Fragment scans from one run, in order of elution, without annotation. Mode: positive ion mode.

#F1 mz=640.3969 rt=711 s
637.5883 / 38
636.7691 / 39
629.9652 / 38
607.1797 / 43
576.6964 / 41
571.5874 / 40
570.5900 / 55
553.7515 / 46
514.5336 / 37
511.8142 / 41
510.8328 / 49
502.7344 / 38
492.8117 / 39
470.1537 / 49
439.3872 / 39
432.1271 / 50
372.3639 / 41
368.3067 / 40
317.2735 / 44
309.2749 / 39
287.2861 / 41
273.3159 / 38
265.0523 / 38
227.0585 / 100
201.0471 / 50
200.1927 / 50
159.0456 / 45
126.1238 / 41

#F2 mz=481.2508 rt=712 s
479.5678 / 67
479.4742 / 51
479.3830 / 54
478.7686 / 47
478.7280 / 90
477.9761 / 45
474.5265 / 54
453.7051 / 47
441.5113 / 85
439.5144 / 58
436.7184 / 51
415.4482 / 51
413.4838 / 72
391.3844 / 64
379.1887 / 53
332.3362 / 45
315.3170 / 45
287.2446 / 62
275.2955 / 51
269.2838 / 51
255.0916 / 50
250.7225 / 60
246.2256 / 55
241.2990 / 72
227.0611 / 100
201.1468 / 45
159.0338 / 49
147.0686 / 56

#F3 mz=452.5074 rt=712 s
450.4753 / 84
450.4305 / 52
449.4829 / 71
448.9048 / 75
419.4520 / 62
399.8862 / 71
381.4133 / 59
315.3311 / 65
261.2460 / 57
231.0352 / 57
217.0698 / 59
217.0463 / 100
198.0753 / 60
191.9619 / 57
171.0994 / 92
141.8383 / 59

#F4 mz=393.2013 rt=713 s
391.3816 / 34
391.3478 / 30
388.7685 / 32
384.8647 / 36
325.2164 / 49
261.2929 / 36
227.0663 / 100
159.0416 / 65
149.1023 / 26
133.0528 / 32
125.0922 / 37

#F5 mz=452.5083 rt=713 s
450.7109 / 51
450.4590 / 46
450.4066 / 44
449.4227 / 63
419.4538 / 65
409.4282 / 45
395.4075 / 42
387.2822 / 65
385.4134 / 51
384.2049 / 45
375.4364 / 44
337.0076 / 49
315.3112 / 51
266.0936 / 100
206.2513 / 59
187.1638 / 49
149.0561 / 60

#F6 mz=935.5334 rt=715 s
933.0461 / 16
831.9646 / 9
771.8589 / 10
703.2534 / 9
694.6462 / 45
693.6398 / 29
609.5845 / 11
608.5703 / 13
607.5673 / 33
606.5797 / 21
593.5790 / 9
559.5491 / 9
547.5003 / 15
522.8580 / 11
522.5315 / 12
520.5089 / 12
505.5107 / 11
504.5014 / 76
503.4963 / 100
495.8180 / 10
494.8066 / 11
477.4955 / 10
457.0723 / 11
431.1306 / 10
363.1110 / 23
357.3434 / 10
228.0645 / 10
227.0641 / 58

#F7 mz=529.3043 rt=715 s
527.5511 / 12
527.1243 / 18
526.7861 / 13
526.6536 / 14
526.6151 / 20
526.5510 / 38
525.9182 / 15
525.5713 / 12
515.7003 / 13
488.7180 / 16
465.0919 / 12
463.2004 / 15
461.4539 / 13
459.4717 / 12
363.1104 / 12
352.3108 / 13
311.3746 / 15
257.0923 / 14
253.0042 / 14
231.2020 / 15
229.9022 / 14
227.0640 / 100
160.0458 / 12
159.0444 / 31
149.1618 / 12
111.0930 / 12
108.1333 / 15
94.0963 / 12

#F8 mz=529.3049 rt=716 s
527.7091 / 24
527.5605 / 39
526.8738 / 15
526.8328 / 14
526.6639 / 18
526.5566 / 100
525.8576 / 34
525.5403 / 15
519.8466 / 15
518.4041 / 22
518.0687 / 16
499.0693 / 16
495.5176 / 14
488.7114 / 14
484.1323 / 19
457.3969 / 22
397.0832 / 16
397.0435 / 17
363.1057 / 38
333.2861 / 20
325.2202 / 16
258.1064 / 18
233.2686 / 21
227.0664 / 81
160.0448 / 21
159.0385 / 20
144.1738 / 16
130.8724 / 16

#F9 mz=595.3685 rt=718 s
593.6953 / 48
593.6602 / 43
593.6119 / 41
556.7200 / 30
538.7357 / 47
531.9552 / 30
526.5444 / 72
525.5458 / 60
509.5208 / 29
469.4796 / 29
463.4170 / 30
453.4554 / 33
389.0407 / 32
380.1120 / 35
363.1089 / 44
349.3485 / 32
333.3530 / 29
325.2139 / 28
297.3288 / 37
287.2172 / 29
252.8828 / 29
228.0665 / 32
227.0632 / 100
186.1771 / 42
184.9770 / 72
172.1340 / 32
171.1507 / 36
159.0437 / 85

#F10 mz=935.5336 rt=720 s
695.6503 / 7
694.6446 / 20
693.6433 / 48
675.6193 / 6
635.1967 / 4
608.5690 / 8
607.5637 / 24
606.5872 / 9
563.5488 / 6
522.8625 / 4
520.5092 / 9
505.5076 / 6
504.5031 / 31
503.4987 / 100
476.4965 / 6
227.0666 / 11

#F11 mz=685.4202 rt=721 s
683.7816 / 100
683.7042 / 5
682.5419 / 5
682.5004 / 6
681.7348 / 5
616.6404 / 6
615.3902 / 6
515.5991 / 5
499.1537 / 5
494.8046 / 6
361.2057 / 5
360.1999 / 5
356.2623 / 6
350.1970 / 7
341.3495 / 5
339.2158 / 6
282.1946 / 7
271.1153 / 7
266.0978 / 16
257.0975 / 5
241.2111 / 5
228.0747 / 5
227.0651 / 21
193.1841 / 5
191.0015 / 7
184.1930 / 6
159.0457 / 9
121.0478 / 6

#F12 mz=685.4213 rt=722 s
683.8835 / 6
683.7808 / 100
683.5139 / 6
682.7610 / 6
681.7505 / 8
664.7827 / 11
650.7615 / 6
619.8025 / 7
594.0982 / 6
577.9152 / 8
572.7292 / 7
549.2526 / 6
536.1555 / 6
499.1368 / 7
494.8140 / 6
483.3755 / 8
470.1954 / 6
447.1264 / 7
402.1381 / 6
384.3381 / 6
341.1797 / 6
298.3103 / 7
278.1056 / 8
227.0646 / 17
217.0357 / 6
174.1499 / 7
159.0441 / 7
147.1390 / 7

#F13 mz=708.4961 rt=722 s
665.7988 / 9
664.7924 / 31
663.7874 / 87
608.7009 / 14
607.7021 / 17
569.6175 / 4
556.6071 / 5
553.6074 / 5
552.6122 / 25
551.6072 / 57
539.5398 / 4
523.4987 / 5
511.8305 / 5
497.5336 / 8
496.5200 / 42
495.5158 / 100
483.5725 / 4
440.4338 / 18
439.4251 / 29
420.4471 / 4
418.6570 / 5
345.1406 / 4
266.0938 / 7
227.0652 / 6
159.0450 / 7

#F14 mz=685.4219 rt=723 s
683.7797 / 100
664.7928 / 22
227.0649 / 15

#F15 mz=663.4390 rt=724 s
661.8348 / 14
661.7898 / 17
661.6843 / 14
659.6957 / 13
608.7643 / 12
608.7051 / 20
607.7026 / 25
551.6045 / 31
539.5811 / 11
529.2352 / 13
525.5714 / 16
525.0833 / 13
497.5266 / 21
496.5141 / 59
495.5149 / 100
441.4244 / 11
440.4313 / 61
439.4258 / 98
405.1257 / 12
383.3329 / 47
364.3582 / 13
363.1058 / 35
334.0174 / 11
295.0833 / 21
257.1992 / 10
227.0658 / 47
198.1490 / 12
130.0516 / 13

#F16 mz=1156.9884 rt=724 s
499.1560 / 6
496.8243 / 9
495.8195 / 43
494.8141 / 100
448.1260 / 4
227.0659 / 11

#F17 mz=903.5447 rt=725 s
887.9993 / 29
886.9995 / 50
885.9933 / 100
854.9504 / 11
853.9556 / 27
827.9494 / 8
826.9437 / 24
825.9422 / 50
809.9468 / 11
771.2426 / 12
635.1998 / 8
592.5593 / 12
591.5480 / 20
567.1760 / 11
559.4998 / 8
520.5042 / 9
503.4862 / 10
477.5003 / 8
473.4813 / 8
459.4388 / 9
363.1057 / 17
321.0237 / 8
295.0869 / 10
245.2187 / 18
244.2129 / 9
241.3000 / 10
227.0627 / 32
159.0412 / 9

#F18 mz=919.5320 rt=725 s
903.9656 / 4
901.9916 / 5
899.3060 / 4
876.0070 / 4
843.9288 / 5
832.9773 / 7
686.7847 / 11
685.7769 / 8
591.5528 / 8
531.5175 / 4
506.1093 / 4
503.4997 / 5
477.5045 / 6
261.2597 / 8
259.2418 / 9
259.2080 / 9
258.2763 / 4
258.2297 / 14
257.2260 / 100
257.1898 / 6
253.3001 / 6
227.0632 / 14

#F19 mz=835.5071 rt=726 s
771.2243 / 7
703.2132 / 18
685.7784 / 5
635.1942 / 13
567.1764 / 13
507.6781 / 4
499.1494 / 5
431.1263 / 13
363.1056 / 10
360.1136 / 4
335.7165 / 6
295.0924 / 4
293.0739 / 4
267.2619 / 5
266.1013 / 4
227.0640 / 39
198.1477 / 4
174.2169 / 5
174.1696 / 5
173.1639 / 100
159.0403 / 7
130.1461 / 4

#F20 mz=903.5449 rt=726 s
887.9935 / 20
886.9867 / 60
885.9855 / 100
867.9640 / 6
854.9422 / 17
853.9424 / 17
827.9507 / 10
826.9337 / 23
825.9332 / 50
810.9253 / 12
771.2300 / 10
703.2059 / 8
686.7775 / 8
685.7722 / 7
635.1868 / 10
592.5571 / 6
591.5498 / 6
573.5057 / 6
532.4967 / 7
516.4943 / 6
515.4850 / 7
504.4936 / 7
503.4883 / 7
486.4421 / 6
431.1241 / 11
245.2599 / 7
245.2203 / 10
227.0610 / 39

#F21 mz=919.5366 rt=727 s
902.9931 / 17
901.9911 / 12
876.9951 / 8
834.9584 / 14
833.9799 / 16
832.9512 / 25
816.9359 / 9
815.9444 / 13
788.9449 / 10
678.6234 / 9
664.7904 / 9
592.5519 / 9
591.5441 / 13
505.5008 / 10
504.4914 / 13
503.4884 / 44
501.4676 / 8
492.4520 / 10
477.4955 / 21
465.4527 / 12
431.1223 / 14
261.2585 / 19
259.2032 / 16
258.2291 / 17
257.2245 / 100
257.1800 / 9
227.0657 / 14
159.0415 / 8

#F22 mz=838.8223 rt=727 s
836.9592 / 8
772.8784 / 13
771.8878 / 10
705.2250 / 10
704.2153 / 11
703.2067 / 33
686.7797 / 12
635.1864 / 11
583.6047 / 9
567.1648 / 18
508.0453 / 8
499.1438 / 11
431.1254 / 24
363.0969 / 16
296.1086 / 8
295.0785 / 13
229.0606 / 9
227.0625 / 91
185.8848 / 8
179.2329 / 8
177.2221 / 8
176.2285 / 14
175.1695 / 15
174.1662 / 11
173.2023 / 11
173.1621 / 100
159.0399 / 26
134.0160 / 8

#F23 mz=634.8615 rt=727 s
633.2009 / 8
633.0106 / 11
631.9091 / 8
598.6677 / 8
570.6392 / 8
569.5856 / 23
553.5673 / 12
510.8042 / 8
499.1460 / 11
432.1254 / 12
431.1243 / 80
384.0934 / 8
363.1041 / 75
329.4069 / 8
295.0812 / 17
292.0289 / 9
266.0920 / 11
258.2111 / 8
253.0125 / 11
249.9511 / 9
243.3074 / 9
229.0697 / 8
228.0661 / 13
227.0612 / 100
198.0644 / 12
159.0412 / 38
130.0487 / 18
122.1542 / 9

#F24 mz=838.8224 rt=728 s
820.9111 / 7
772.8366 / 8
771.8541 / 7
771.2193 / 9
704.2088 / 8
703.2028 / 27
635.1852 / 17
568.1560 / 7
567.1569 / 23
521.5206 / 7
510.5853 / 7
499.1358 / 14
431.1158 / 16
382.2946 / 7
363.0985 / 11
321.0161 / 6
295.0843 / 18
266.0838 / 11
248.0177 / 7
229.2250 / 8
228.0661 / 11
227.0612 / 100
216.8840 / 8
178.2099 / 7
177.2173 / 8
174.1722 / 8
173.1613 / 88
159.0409 / 14

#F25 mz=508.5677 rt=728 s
506.8137 / 48
506.7764 / 51
506.6029 / 57
505.5666 / 46
478.7663 / 46
477.0125 / 48
466.7158 / 50
463.4700 / 52
451.9872 / 46
442.5009 / 42
441.5058 / 100
437.4540 / 87
408.9925 / 47
405.3690 / 50
383.3424 / 53
327.3666 / 56
305.2443 / 47
298.7058 / 42
294.1335 / 49
278.8965 / 44
271.1217 / 48
266.0872 / 80
263.2501 / 47
243.2346 / 44
228.0661 / 61
200.1927 / 46
173.1620 / 46
171.1455 / 50

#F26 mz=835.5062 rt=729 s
833.5999 / 7
833.0789 / 8
833.0273 / 6
832.8873 / 7
797.5898 / 8
771.8571 / 22
771.2221 / 8
703.1987 / 28
635.1863 / 18
568.1639 / 9
567.1616 / 30
564.7540 / 7
499.1410 / 17
494.8025 / 7
470.1758 / 7
431.1180 / 16
419.1484 / 6
363.1033 / 15
295.0826 / 11
289.3085 / 7
266.0843 / 7
227.0611 / 100
176.2260 / 7
174.1680 / 22
173.2223 / 6
173.1607 / 76
165.1744 / 7
159.0393 / 11

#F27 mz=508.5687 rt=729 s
506.8070 / 62
506.5393 / 62
505.5563 / 82
472.0158 / 46
464.4769 / 46
459.4577 / 59
442.5183 / 49
441.5078 / 76
438.4500 / 46
438.3146 / 53
437.4357 / 71
435.4517 / 45
422.3410 / 41
414.1129 / 56
384.4222 / 53
375.3966 / 45
344.0750 / 41
305.1201 / 100
305.0386 / 45
297.3031 / 54
268.2247 / 57
232.2487 / 45
227.0896 / 43
227.0581 / 55
202.1350 / 55
165.0846 / 67
156.1139 / 60
107.0552 / 49

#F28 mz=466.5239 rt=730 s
465.0078 / 23
464.7368 / 28
464.5448 / 12
464.5162 / 17
464.4067 / 13
464.0044 / 58
463.5194 / 50
462.2271 / 17
431.1336 / 14
421.4128 / 19
399.4060 / 18
399.0758 / 14
379.4073 / 15
369.3613 / 19
364.4383 / 15
296.8639 / 15
284.3148 / 18
283.3119 / 17
269.1416 / 18
266.0918 / 100
248.7483 / 16
227.0664 / 31
225.0541 / 23
201.1342 / 21
198.0713 / 20
149.0954 / 17
130.0486 / 13

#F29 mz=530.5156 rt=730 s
528.8027 / 33
528.6271 / 10
528.5745 / 10
528.0551 / 12
527.8767 / 11
527.5317 / 17
488.0537 / 10
487.5612 / 11
479.5151 / 11
438.3396 / 11
423.1024 / 10
403.3706 / 10
393.2273 / 11
363.3466 / 17
333.2456 / 10
331.3367 / 11
325.3413 / 10
316.2666 / 12
293.3107 / 11
257.0779 / 11
243.0479 / 12
227.0601 / 100
183.1844 / 11
183.1494 / 10
177.1984 / 11
159.0378 / 17
157.0605 / 10
121.0490 / 11

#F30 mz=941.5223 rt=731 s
938.0148 / 18
897.9702 / 13
891.9360 / 12
837.9350 / 14
815.9440 / 23
742.2393 / 16
703.1895 / 27
700.6200 / 41
699.6189 / 100
674.5944 / 12
640.5685 / 12
635.1765 / 20
613.5392 / 13
558.4846 / 13
537.4875 / 42
526.4799 / 13
523.8509 / 11
522.8457 / 41
514.4799 / 19
505.4822 / 13
504.4987 / 11
503.4842 / 11
495.8105 / 13
494.7949 / 18
477.4886 / 14
431.1228 / 19
266.0841 / 14
227.0574 / 80

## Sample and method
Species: Cyanobacteria
Mass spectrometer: maXis
Study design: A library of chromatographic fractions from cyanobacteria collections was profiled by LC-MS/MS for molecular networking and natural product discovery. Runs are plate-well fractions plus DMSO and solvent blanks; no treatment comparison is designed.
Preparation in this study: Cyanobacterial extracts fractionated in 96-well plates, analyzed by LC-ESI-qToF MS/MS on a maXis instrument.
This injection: method: LC-ESI-qToF MS/MS, maXis
Data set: Cyanobacteria
Repository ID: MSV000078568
